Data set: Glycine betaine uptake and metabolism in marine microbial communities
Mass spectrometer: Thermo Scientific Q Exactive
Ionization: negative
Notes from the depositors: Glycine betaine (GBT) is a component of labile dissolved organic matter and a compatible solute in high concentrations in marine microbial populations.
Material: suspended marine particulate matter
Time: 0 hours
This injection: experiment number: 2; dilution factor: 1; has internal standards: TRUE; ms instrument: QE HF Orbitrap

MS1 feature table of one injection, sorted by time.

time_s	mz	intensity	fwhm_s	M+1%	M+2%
756	111.0553	3.5e5	28	-	-
756	61.0272	3.1e5	20	-	-
756	173.0825	1.9e5	40	-	-
756	133.0591	1.7e5	12	-	-
757	110.0348	2.9e5	14	-	-
757	99.0188	2.6e5	14	-	-
757	198.0780	1.9e5	15	-	-
758	73.0283	3.0e5	36	-	-
758	137.9396	1.6e5	37	-	-
758	265.9103	1.4e5	17	-	-
759	82.0287	4.9e5	9	-	-
759	65.9972	2.4e5	6	-	-
759	214.0805	1.6e5	66	-	-
759	69.0081	1.3e5	6	-	-
761	171.1383	1.3e5	5	-	-
762	135.9441	3.1e5	53	-	-
762	157.1226	3.7e5	47	-	-
762	60.9566	2.9e5	37	-	-
762	146.0237	1.1e5	13	-	-
764	144.0558	3.2e5	7	-	-
764	172.0622	2.3e5	4	-	-
764	60.9738	1.6e5	10	-	-
764	96.0556	1.5e5	14	-	-
764	415.1120	1.4e5	10	-	-
764	122.9665	1.1e5	35	-	-
765	352.1463	3.6e5	13	-	-
765	375.1192	2.1e5	15	-	-
766	131.0353	6.6e5	5	-	-
766	130.0400	6.0e5	5	-	-
766	118.0400	5.8e5	9	-	-
766	90.0086	3.5e5	9	-	-
766	146.0715	2.2e5	27	-	-
766	227.9740	2.0e5	17	-	-
766	133.0397	1.9e5	5	-	-
766	160.0509	1.8e5	9	-	-
766	112.9981	1.5e5	12	-	-
766	162.9592	1.1e5	21	-	-
767	375.1319	1.9e5	13	-	-
768	92.0494	1.8e5	22	-	-
769	61.0169	4.0e5	10	-	-
